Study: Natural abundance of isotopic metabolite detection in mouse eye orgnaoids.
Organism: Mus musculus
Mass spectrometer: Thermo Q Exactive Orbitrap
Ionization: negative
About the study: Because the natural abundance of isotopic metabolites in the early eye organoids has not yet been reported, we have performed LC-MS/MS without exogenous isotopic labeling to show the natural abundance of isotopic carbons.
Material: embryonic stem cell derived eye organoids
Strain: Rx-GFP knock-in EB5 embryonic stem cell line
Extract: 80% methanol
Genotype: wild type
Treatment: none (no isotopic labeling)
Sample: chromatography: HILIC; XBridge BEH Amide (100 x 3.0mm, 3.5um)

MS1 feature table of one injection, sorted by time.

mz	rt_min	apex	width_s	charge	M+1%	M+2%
188.0132	19.34	3.8e4	120	-	-	-
117.0684	19.37	5.7e4	20	-	-	-
200.1387	19.37	3.6e4	11	-	-	-
89.0474	19.40	5.9e5	11	1	4	-
89.0343	19.40	1.6e5	15	-	-	-
88.0628	19.40	5.5e4	112	-	-	-
125.9000	19.42	4.9e4	20	-	-	-
176.0717	19.42	3.9e4	62	-	-	-
89.0437	19.45	4.0e5	26	-	-	-
116.0628	19.45	1.9e5	15	-	-	-
201.0156	19.45	7.4e4	41	-	-	-
210.1077	19.45	4.7e4	103	-	-	-
188.0051	19.45	4.4e4	153	-	-	-
269.2120	19.45	4.4e4	44	-	-	-
172.0801	19.45	4.1e4	46	-	-	-
230.0518	19.45	3.8e4	128	-	-	-
116.0450	19.48	4.0e4	21	-	-	-
122.0246	19.51	1.5e5	179	-	-	-
76.9702	19.51	4.2e4	13	-	-	-
89.0471	19.53	6.1e5	18	-	-	-
89.0010	19.56	2.5e5	8	-	-	-
154.9473	19.56	1.4e5	71	-	-	-
103.0599	19.56	3.9e4	118	-	-	-
159.0665	19.56	3.4e4	46	-	-	-
116.0628	19.59	1.8e5	20	-	-	-
131.0844	19.59	7.3e4	84	-	-	-
156.9982	19.59	3.6e4	75	-	-	-
130.0825	19.61	2.0e5	56	-	-	-
132.8677	19.61	1.5e5	31	-	-	-
116.0677	19.61	1.4e5	28	-	-	-
116.0453	19.64	4.3e4	16	-	-	-
247.1200	19.64	4.0e4	64	-	-	-
89.0436	19.67	4.0e5	18	-	-	-
89.0149	19.67	2.4e5	11	-	-	-
132.0761	19.67	6.1e4	43	-	-	-
87.0455	19.67	4.1e4	7	-	-	-
169.0977	19.70	4.2e4	52	-	-	-
89.0032	19.72	4.7e5	11	-	-	-
116.9284	19.72	1.1e5	108	-	-	-
209.9340	19.72	7.2e4	33	-	-	-
201.0371	19.72	4.5e4	11	-	-	-
131.0170	19.72	3.6e4	21	-	-	-
116.1054	19.78	6.6e4	15	-	-	-
90.0253	19.78	5.0e4	18	-	-	-
141.0110	19.78	3.5e4	18	-	-	-
154.9472	19.81	1.3e5	7	-	-	-
116.0674	19.81	1.2e5	57	-	-	-
130.0699	19.81	6.3e4	16	-	-	-
272.8830	19.81	3.7e4	52	-	-	-
272.0986	19.81	3.7e4	187	-	-	-
89.0152	19.83	1.8e5	11	-	-	-
136.0516	19.83	1.4e5	92	-	-	-
88.1278	19.83	4.6e4	100	-	-	-
125.0435	19.83	4.6e4	13	-	-	-
87.0455	19.83	3.8e4	56	-	-	-
89.0473	19.86	6.3e5	20	1	4	-
134.8651	19.86	8.8e4	28	-	-	-
136.8629	19.86	4.3e4	34	-	-	-
127.0148	19.86	4.2e4	46	-	-	-
89.0436	19.89	4.3e5	16	-	-	-
105.0350	19.89	8.4e4	85	-	-	-
114.0470	19.89	4.5e4	20	-	-	-
146.0637	19.89	3.4e4	56	-	-	-
173.9574	19.92	2.0e5	75	-	-	-
252.9784	19.92	1.8e5	57	-	-	-
154.9473	19.92	1.7e5	20	-	-	-
293.0283	19.92	1.5e5	75	-	-	-
174.9546	19.92	1.4e5	52	-	-	-
288.9090	19.92	7.0e4	33	-	-	-
116.0453	19.92	3.9e4	11	-	-	-
292.9458	19.92	3.8e4	20	-	-	-
119.0817	19.92	3.6e4	79	-	-	-
194.9057	19.94	2.4e5	80	-	-	-
130.0510	19.94	2.1e5	36	-	-	-
147.0766	19.94	8.9e4	72	-	-	-
116.0771	19.94	5.2e4	57	-	-	-
195.9058	19.94	4.5e4	46	-	-	-
235.9535	19.94	4.3e4	47	-	-	-
233.9241	19.94	4.2e4	46	-	-	-
142.0409	19.94	3.8e4	18	-	-	-
166.0509	19.94	3.8e4	20	-	-	-
328.0587	19.94	3.7e4	46	-	-	-
61.9882	19.97	7.5e5	74	-	-	-
130.1279	19.97	7.7e4	13	-	-	-
88.0631	19.97	6.3e4	38	-	-	-
416.0223	19.97	4.4e4	26	-	-	-
89.1133	20.00	5.5e5	20	-	-	-
135.9709	20.00	1.5e5	95	-	-	-
123.0482	20.00	7.8e4	15	-	-	-
116.1049	20.00	6.5e4	52	-	-	-
251.9810	20.00	4.8e4	51	-	-	-
114.0599	20.00	4.3e4	7	-	-	-
93.0395	20.00	3.7e4	18	-	-	-
196.9942	20.02	6.2e5	59	-	-	-
208.9345	20.02	5.6e5	79	-	-	-
89.0015	20.02	4.6e5	8	-	-	-
250.9814	20.02	4.1e5	79	-	-	-
232.9245	20.02	2.7e5	46	-	-	-
130.0510	20.02	1.9e5	15	-	-	-
286.9118	20.02	1.3e5	33	-	-	-
